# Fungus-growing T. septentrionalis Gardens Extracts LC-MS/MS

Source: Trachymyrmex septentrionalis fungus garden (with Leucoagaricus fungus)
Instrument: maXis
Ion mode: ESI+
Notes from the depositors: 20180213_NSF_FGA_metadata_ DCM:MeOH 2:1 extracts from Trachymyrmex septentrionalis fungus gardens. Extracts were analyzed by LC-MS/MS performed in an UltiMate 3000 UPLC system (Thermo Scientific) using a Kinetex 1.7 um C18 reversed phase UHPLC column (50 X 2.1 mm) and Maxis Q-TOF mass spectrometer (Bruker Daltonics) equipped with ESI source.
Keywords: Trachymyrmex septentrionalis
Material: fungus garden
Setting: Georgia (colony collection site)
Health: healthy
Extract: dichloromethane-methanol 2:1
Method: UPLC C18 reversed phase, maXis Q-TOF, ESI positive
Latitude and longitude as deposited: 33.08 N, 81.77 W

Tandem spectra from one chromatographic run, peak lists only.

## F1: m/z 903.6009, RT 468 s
463.199 39; 463.282 100; 464.204 18; 464.251 21; 464.289 36; 465.295 5

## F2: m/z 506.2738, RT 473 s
135.090 8; 191.131 100; 191.156 55; 192.140 12; 192.162 13; 193.164 8; 227.087 8; 339.273 8; 340.278 7; 450.214 7

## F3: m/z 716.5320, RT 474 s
109.102 18; 123.114 15; 184.074 18; 239.237 17; 263.258 10; 575.519 100; 575.582 53; 576.420 11; 576.508 34; 577.528 19

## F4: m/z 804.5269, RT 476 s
146.975 100; 599.477 29; 599.522 20; 599.569 14; 621.474 49; 622.502 18; 745.457 28; 745.566 20; 746.468 16; 747.493 16

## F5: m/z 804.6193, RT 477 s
146.972 81; 146.996 59; 599.545 35; 621.442 65; 621.534 100; 622.434 32; 622.505 36; 622.535 45; 745.425 33; 745.533 30

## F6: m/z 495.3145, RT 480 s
129.044 8; 184.072 18; 216.790 8; 233.196 9; 355.229 30; 356.210 8; 356.236 15; 363.921 9; 474.974 10; 495.312 100

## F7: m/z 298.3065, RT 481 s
116.079 8; 116.095 13; 116.111 6; 116.989 15; 230.845 8; 254.285 9; 289.089 9; 298.310 100

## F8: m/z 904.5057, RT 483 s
146.972 7; 305.937 53; 305.978 100; 306.970 11; 306.994 14; 307.985 7; 369.234 7; 370.042 7; 440.036 8; 601.525 8

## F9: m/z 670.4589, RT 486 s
186.136 62; 285.172 66; 311.176 52; 389.209 87; 441.293 55; 513.371 54; 621.423 56; 621.973 80; 622.074 100; 624.054 61

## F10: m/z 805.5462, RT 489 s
146.981 92; 599.501 32; 600.509 16; 621.488 100; 622.490 53; 623.506 18; 745.480 61; 746.492 40; 747.494 16; 805.558 36

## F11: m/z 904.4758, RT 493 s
104.107 14; 123.110 5; 289.999 7; 305.978 100; 306.976 11; 307.984 11; 341.222 5; 598.517 5; 635.463 8; 904.472 29

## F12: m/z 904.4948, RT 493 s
104.104 15; 284.001 13; 303.961 11; 304.013 10; 305.982 99; 305.998 100; 306.956 19; 307.002 16; 636.591 10; 744.525 11

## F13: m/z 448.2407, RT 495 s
105.082 10; 137.151 11; 163.083 10; 168.000 100; 168.996 31; 169.993 15; 184.899 9; 237.163 10; 356.274 8; 376.234 12

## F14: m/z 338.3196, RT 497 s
97.090 28; 197.240 13; 199.968 26; 201.002 19; 225.142 17; 226.140 18; 256.247 69; 256.283 100; 257.233 11; 257.283 14

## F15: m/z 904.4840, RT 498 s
104.120 10; 305.973 77; 306.005 100; 306.956 15; 306.991 29; 358.232 9; 372.913 8; 803.617 9; 844.601 16; 902.569 12

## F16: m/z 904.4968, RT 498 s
142.962 9; 279.219 11; 288.980 9; 305.919 10; 305.978 60; 306.007 100; 307.010 11; 307.030 13; 473.218 10; 597.561 9

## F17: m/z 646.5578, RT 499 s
234.116 98; 280.154 94; 280.203 91; 474.293 95; 474.378 100; 534.354 67; 585.517 75; 586.424 86; 586.484 70; 644.357 72

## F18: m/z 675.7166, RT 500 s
184.102 9; 256.254 25; 256.300 20; 313.350 7; 338.237 10; 338.336 100; 338.376 67; 339.322 25; 339.355 19; 339.393 27

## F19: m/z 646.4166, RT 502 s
216.145 23; 234.153 21; 262.153 79; 280.161 34; 474.295 56; 475.293 22; 526.401 36; 534.319 33; 586.426 100; 587.426 27

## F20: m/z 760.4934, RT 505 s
184.056 82; 184.085 100; 185.087 16; 575.415 20; 575.441 24; 575.498 25; 575.557 40; 576.431 10; 576.503 9; 576.556 19

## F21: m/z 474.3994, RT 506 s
139.060 64; 199.043 43; 211.107 55; 212.121 48; 226.056 74; 362.225 100; 363.215 73; 363.248 46; 385.066 48; 471.303 57

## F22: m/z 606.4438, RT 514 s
217.114 39; 258.141 82; 276.123 61; 276.150 100; 277.148 56; 295.195 39; 322.151 89; 336.179 46; 434.231 33; 434.271 44

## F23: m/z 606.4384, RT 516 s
217.123 23; 235.140 49; 258.149 62; 276.161 100; 277.163 45; 322.165 37; 336.187 37; 337.190 22; 364.174 19; 434.283 48

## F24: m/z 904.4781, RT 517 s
102.089 8; 164.007 7; 289.973 7; 305.978 100; 306.986 7; 563.242 7; 599.506 8; 603.545 9; 736.544 6; 904.476 16

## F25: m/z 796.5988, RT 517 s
111.086 15; 137.141 13; 184.079 43; 244.924 13; 411.349 14; 425.228 13; 521.127 13; 597.509 25; 616.551 12; 796.602 100

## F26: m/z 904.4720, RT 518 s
104.134 11; 146.984 9; 303.971 9; 305.980 100; 306.973 26; 307.977 13; 491.125 9; 603.536 12; 769.420 10; 904.478 33

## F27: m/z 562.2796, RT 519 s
189.122 4; 231.177 7; 233.152 6; 247.205 100; 248.207 24; 249.209 5; 339.224 7; 356.112 14; 357.108 4; 562.281 27

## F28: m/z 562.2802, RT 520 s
111.086 6; 189.133 12; 233.156 19; 247.206 100; 248.214 26; 310.311 7; 356.111 14; 357.109 9; 395.301 12; 562.282 27

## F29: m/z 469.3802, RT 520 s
113.951 7; 128.096 10; 162.013 8; 165.134 14; 167.988 9; 209.121 10; 300.240 11; 310.208 8; 467.291 9; 469.387 100

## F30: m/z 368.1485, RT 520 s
165.979 43; 166.007 5; 166.986 35; 199.965 100; 200.963 6; 201.961 6; 211.172 5; 215.217 4; 291.210 4

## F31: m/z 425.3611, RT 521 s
133.060 10; 157.120 11; 158.124 10; 176.155 13; 199.114 13; 221.175 13; 325.297 10; 411.385 12; 423.337 10; 425.365 100

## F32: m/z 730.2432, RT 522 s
149.130 10; 157.093 10; 184.071 100; 185.075 28; 197.078 24; 590.458 9; 590.525 11; 591.520 9; 727.478 29; 728.495 42

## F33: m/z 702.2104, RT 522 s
149.052 26; 184.074 100; 207.029 31; 223.071 32; 225.045 43; 299.060 54; 341.016 34; 355.070 88; 356.067 40; 359.025 39

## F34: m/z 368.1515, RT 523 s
165.974 24; 166.982 40; 167.981 9; 199.905 4; 199.965 100; 200.959 14; 201.964 17; 233.168 4

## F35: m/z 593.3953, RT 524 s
149.063 23; 168.997 25; 185.078 28; 213.076 80; 479.249 21; 481.282 22; 533.357 31; 533.403 42; 591.394 28; 593.394 100

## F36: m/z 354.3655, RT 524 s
102.103 12; 116.100 12; 124.941 9; 184.085 13; 185.055 9; 208.210 9; 270.274 14; 284.263 79; 284.294 100; 285.305 19

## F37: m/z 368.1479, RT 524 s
165.958 19; 165.975 13; 166.964 15; 166.984 15; 199.964 100; 200.944 7; 200.965 9; 201.961 13; 284.292 14; 285.277 5

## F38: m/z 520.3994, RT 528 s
149.095 15; 163.107 27; 190.123 25; 191.108 49; 250.142 100; 251.149 25; 278.148 14; 296.147 47; 408.282 22; 520.404 18

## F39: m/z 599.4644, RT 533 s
147.129 12; 193.142 15; 218.112 10; 264.128 18; 319.219 29; 320.225 14; 416.241 14; 488.294 19; 490.319 28; 599.463 100

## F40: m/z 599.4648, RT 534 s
115.109 5; 124.088 6; 218.113 8; 264.120 17; 319.225 17; 320.230 7; 390.328 6; 490.316 16; 491.325 8; 599.464 100

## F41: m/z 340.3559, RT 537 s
95.083 12; 102.088 11; 114.089 9; 116.103 14; 256.238 12; 256.265 26; 257.258 13; 293.140 8; 338.335 8; 340.351 100

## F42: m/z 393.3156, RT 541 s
149.017 9; 173.108 9; 181.098 9; 197.198 9; 199.119 11; 253.159 17; 268.182 100; 269.187 21; 312.337 10; 393.315 24

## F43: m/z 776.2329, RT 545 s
184.071 27; 223.060 30; 281.051 19; 285.008 22; 299.058 38; 355.069 100; 356.064 24; 359.023 24; 371.105 20; 429.086 32

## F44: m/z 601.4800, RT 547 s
175.099 69; 193.175 67; 263.279 100; 267.189 97; 269.908 72; 270.215 84; 295.973 67; 322.239 99; 456.018 70; 558.074 83

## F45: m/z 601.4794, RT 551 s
133.097 7; 147.114 13; 230.985 8; 268.088 9; 319.221 8; 321.233 17; 322.239 11; 385.097 7; 599.484 7; 601.480 100

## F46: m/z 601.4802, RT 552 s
117.038 4; 119.080 6; 176.120 6; 261.131 5; 291.139 5; 319.195 5; 319.222 11; 321.240 21; 558.025 5; 601.485 100

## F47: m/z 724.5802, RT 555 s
189.183 15; 206.154 19; 206.189 100; 207.196 13; 224.174 10; 234.216 41; 356.321 10; 544.518 49; 546.530 17; 562.479 10

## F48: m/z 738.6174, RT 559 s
249.091 17; 259.259 24; 276.218 25; 276.288 100; 276.321 21; 277.295 18; 396.374 23; 558.528 19; 558.576 28; 559.566 18

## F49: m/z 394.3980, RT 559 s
228.209 4; 312.328 100; 313.332 27

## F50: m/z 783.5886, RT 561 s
184.071 100; 185.076 6; 573.481 6; 597.514 5; 779.551 16; 779.593 24; 780.528 6; 780.609 7; 781.526 8

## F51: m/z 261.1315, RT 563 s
115.937 100; 189.119 98; 204.159 59; 219.090 100; 243.176 91; 244.105 56

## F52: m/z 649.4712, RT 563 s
178.120 15; 195.057 27; 211.060 27; 230.115 18; 294.121 30; 353.291 16; 423.205 14; 537.345 15; 647.451 43; 649.468 100

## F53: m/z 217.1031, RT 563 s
108.061 16; 118.058 15; 126.068 14; 131.085 8; 134.097 11; 135.077 11; 136.093 11; 173.088 10; 202.112 17; 217.103 100

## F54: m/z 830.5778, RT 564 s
236.034 21; 334.172 19; 621.484 15; 718.425 14; 755.448 17; 755.503 31; 756.530 12; 770.556 25; 770.598 11; 830.566 100

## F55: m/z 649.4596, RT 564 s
211.050 16; 213.065 33; 286.144 18; 294.124 22; 423.209 18; 477.311 16; 538.333 17; 589.425 14; 647.447 44; 649.459 100

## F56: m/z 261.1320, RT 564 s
192.089 9; 202.088 8; 218.091 8; 218.156 12; 261.132 100

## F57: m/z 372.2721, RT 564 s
148.023 8; 149.031 10; 150.035 12; 162.036 22; 176.052 5; 190.066 6; 218.095 4; 232.130 5; 260.143 6; 372.267 100

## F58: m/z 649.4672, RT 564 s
121.060 16; 213.075 85; 425.212 19; 535.317 38; 536.327 19; 537.330 22; 589.440 42; 647.390 18; 647.450 100; 649.466 99

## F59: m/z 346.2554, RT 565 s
136.022 4; 149.027 15; 163.035 3; 201.102 5; 219.152 13; 229.152 5; 234.901 5; 346.252 100

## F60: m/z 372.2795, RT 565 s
107.085 4; 148.020 12; 149.039 6; 150.037 13; 162.038 26; 163.049 5; 176.064 5; 232.120 5; 260.135 7; 372.276 100
